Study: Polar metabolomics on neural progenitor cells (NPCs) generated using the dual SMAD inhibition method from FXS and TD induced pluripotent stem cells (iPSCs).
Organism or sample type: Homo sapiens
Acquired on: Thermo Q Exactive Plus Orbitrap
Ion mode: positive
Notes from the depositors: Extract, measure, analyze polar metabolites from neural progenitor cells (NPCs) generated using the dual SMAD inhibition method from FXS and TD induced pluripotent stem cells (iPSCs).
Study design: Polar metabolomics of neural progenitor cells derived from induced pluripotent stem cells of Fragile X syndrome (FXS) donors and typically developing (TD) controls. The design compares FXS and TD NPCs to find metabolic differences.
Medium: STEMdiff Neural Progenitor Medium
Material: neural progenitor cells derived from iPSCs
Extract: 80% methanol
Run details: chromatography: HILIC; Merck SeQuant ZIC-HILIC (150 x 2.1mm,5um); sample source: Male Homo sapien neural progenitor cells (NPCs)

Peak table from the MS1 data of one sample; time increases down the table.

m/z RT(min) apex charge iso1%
167.107 6.56 7.0e4 - -
238.110 6.58 8.6e4 - -
280.162 6.58 8.1e4 - -
192.138 6.61 2.6e5 - -
202.180 6.61 2.2e5 - -
220.093 6.61 2.1e5 - -
250.201 6.61 2.0e5 - -
171.145 6.61 1.3e5 - -
235.080 6.61 1.2e5 - -
400.115 6.61 1.1e5 - -
71.073 6.61 1.1e5 - -
115.466 6.63 6.7e5 - -
297.080 6.63 2.6e5 - -
378.132 6.63 2.6e5 - -
116.375 6.63 2.4e5 - -
80.050 6.63 2.3e5 - -
434.176 6.63 2.3e5 - -
384.144 6.63 1.6e5 - -
115.768 6.63 1.6e5 - -
118.123 6.63 1.3e5 - -
368.166 6.65 6.4e5 - -
138.053 6.65 4.7e5 - -
391.284 6.65 1.9e5 - -
91.030 6.65 1.7e5 - -
203.103 6.65 1.5e5 - -
79.042 6.65 8.6e4 - -
116.032 6.68 6.4e5 - -
115.464 6.68 5.0e5 - -
116.682 6.68 4.7e5 - -
327.158 6.68 4.2e5 - -
98.060 6.68 4.0e5 - -
162.998 6.68 2.9e5 - -
337.179 6.68 2.8e5 - -
458.169 6.68 2.5e5 - -
294.130 6.68 2.2e5 - -
175.090 6.68 1.5e5 - -
236.149 6.68 1.5e5 - -
310.107 6.68 1.4e5 - -
231.134 6.68 1.0e5 - -
176.092 6.68 9.9e4 - -
116.110 6.70 6.4e5 - -
136.087 6.70 1.8e5 - -
158.165 6.70 1.4e5 - -
109.101 6.70 1.3e5 - -
70.064 6.70 1.0e5 - -
261.120 6.70 9.6e4 - -
143.082 6.72 1.6e5 - -
171.153 6.72 1.4e5 - -
234.982 6.72 1.4e5 - -
239.149 6.72 1.3e5 - -
142.948 6.72 1.3e5 - -
154.097 6.72 1.1e5 - -
456.159 6.72 1.0e5 - -
457.190 6.72 1.0e5 - -
250.051 6.75 6.7e5 - -
211.105 6.75 2.8e5 - -
363.090 6.75 1.9e5 - -
241.154 6.77 2.2e5 - -
121.065 6.77 1.7e5 - -
138.066 6.77 1.2e5 - -
380.241 6.77 9.4e4 - -
147.044 6.79 6.8e5 1 14
118.065 6.79 2.3e5 - -
148.087 6.79 9.7e4 - -
94.046 6.79 8.3e4 - -
244.098 6.79 6.1e4 - -
91.055 6.82 4.8e5 - -
95.050 6.82 2.4e5 - -
206.102 6.82 1.7e5 - -
288.203 6.82 1.3e5 - -
170.092 6.82 1.1e5 - -
167.093 6.82 1.0e5 - -
242.019 6.82 9.5e4 - -
84.056 6.82 9.4e4 - -
126.092 6.82 9.0e4 - -
159.157 6.82 8.2e4 - -
141.102 6.82 7.1e4 - -
327.206 6.82 6.4e4 - -
96.056 6.82 5.4e4 - -
198.112 6.82 5.2e4 - -
79.042 6.82 4.2e4 - -
90.092 6.84 6.2e5 - -
248.027 6.84 1.5e5 - -
188.176 6.84 9.3e4 - -
285.069 6.84 8.7e4 - -
142.123 6.84 8.6e4 - -
182.092 6.84 8.5e4 - -
219.134 6.84 7.7e4 - -
150.058 6.84 6.0e4 - -
137.060 6.84 5.9e4 - -
159.149 6.84 5.7e4 - -
153.139 6.87 1.4e5 - -
532.439 6.87 1.0e5 - -
286.103 6.87 9.0e4 - -
213.160 6.87 9.0e4 - -
516.426 6.87 7.6e4 - -
180.138 6.87 6.5e4 - -
129.055 6.87 6.3e4 - -
284.035 6.87 5.5e4 - -
161.092 6.87 4.3e4 - -
149.082 6.89 9.4e4 - -
155.082 6.89 6.5e4 - -
260.196 6.89 5.2e4 - -
220.118 6.89 5.1e4 - -
132.102 6.91 6.8e5 - -
144.928 6.91 1.5e5 - -
229.155 6.91 1.0e5 - -
385.219 6.91 9.3e4 - -
165.068 6.91 9.2e4 - -
186.944 6.91 7.7e4 - -
400.244 6.91 5.1e4 - -
188.092 6.91 5.1e4 - -
224.059 6.94 1.6e5 - -
300.158 6.94 9.3e4 - -
134.081 6.94 9.2e4 - -
293.056 6.94 9.2e4 - -
103.087 6.94 7.7e4 - -
105.074 6.94 7.7e4 - -
82.014 6.94 7.7e4 - -
382.877 6.94 6.8e4 - -
190.050 6.94 6.1e4 - -
391.960 6.94 5.5e4 - -
135.066 6.94 5.4e4 - -
255.101 6.96 3.7e5 - -
139.018 6.96 2.2e5 - -
277.083 6.96 2.1e5 - -
125.038 6.96 1.8e5 - -
230.113 6.96 7.3e4 - -
198.124 6.96 6.1e4 - -
417.209 6.98 9.2e4 - -
178.036 6.98 9.0e4 - -
105.070 6.98 8.5e4 - -
150.027 6.98 7.4e4 - -
76.076 6.98 6.9e4 - -
167.082 6.98 6.4e4 - -
153.091 6.98 6.1e4 - -
115.095 6.98 5.3e4 - -
154.990 6.98 5.2e4 - -
98.072 7.01 4.8e5 - -
146.103 7.01 1.3e5 - -
343.234 7.01 1.2e5 - -
72.045 7.01 9.9e4 - -
112.112 7.01 9.7e4 - -
138.103 7.01 7.5e4 - -
428.275 7.01 6.9e4 - -
102.067 7.01 6.8e4 - -
213.094 7.01 6.5e4 - -
89.060 7.01 6.1e4 - -
143.040 7.01 6.0e4 - -
233.063 7.03 3.2e5 - -
146.125 7.03 3.0e5 - -
163.112 7.03 2.9e5 - -
146.106 7.03 1.6e5 - -
172.170 7.03 1.2e5 - -
146.060 7.03 1.1e5 - -
157.080 7.03 1.0e5 - -
218.113 7.03 8.1e4 - -
111.044 7.03 7.0e4 - -
164.930 7.03 6.3e4 - -
663.453 7.03 6.1e4 - -
172.120 7.03 5.7e4 - -
72.083 7.03 5.6e4 - -
168.946 7.03 4.7e4 - -
133.076 7.03 4.5e4 - -
350.101 7.06 4.4e5 - -
124.041 7.06 1.7e5 - -
372.083 7.06 1.4e5 - -
178.107 7.06 1.4e5 - -
145.263 7.06 1.3e5 - -
270.315 7.06 1.2e5 - -
315.272 7.06 9.2e4 - -
396.916 7.06 8.4e4 - -
560.471 7.06 8.4e4 - -
280.162 7.06 8.3e4 - -
85.040 7.06 6.4e4 - -
154.086 7.06 5.9e4 - -
172.146 7.06 5.9e4 - -
164.067 7.08 5.8e5 - -
89.108 7.08 4.6e5 - -
75.056 7.08 1.3e5 - -
380.148 7.08 1.1e5 - -
123.067 7.08 9.7e4 - -
156.138 7.08 9.6e4 - -
177.001 7.08 9.5e4 - -
183.160 7.08 8.5e4 - -
408.272 7.08 8.2e4 - -
175.119 7.08 7.9e4 - -
228.196 7.08 7.8e4 - -
161.114 7.08 5.8e4 - -
85.029 7.08 5.3e4 - -
128.954 7.10 6.3e5 - -
100.051 7.10 1.7e5 - -
193.108 7.10 7.5e4 - -
284.135 7.10 7.3e4 - -
278.211 7.10 5.8e4 - -
162.046 7.10 5.8e4 - -
78.956 7.10 5.2e4 - -
81.070 7.10 4.2e4 - -
371.113 7.13 3.0e5 - -
242.175 7.13 1.8e5 - -
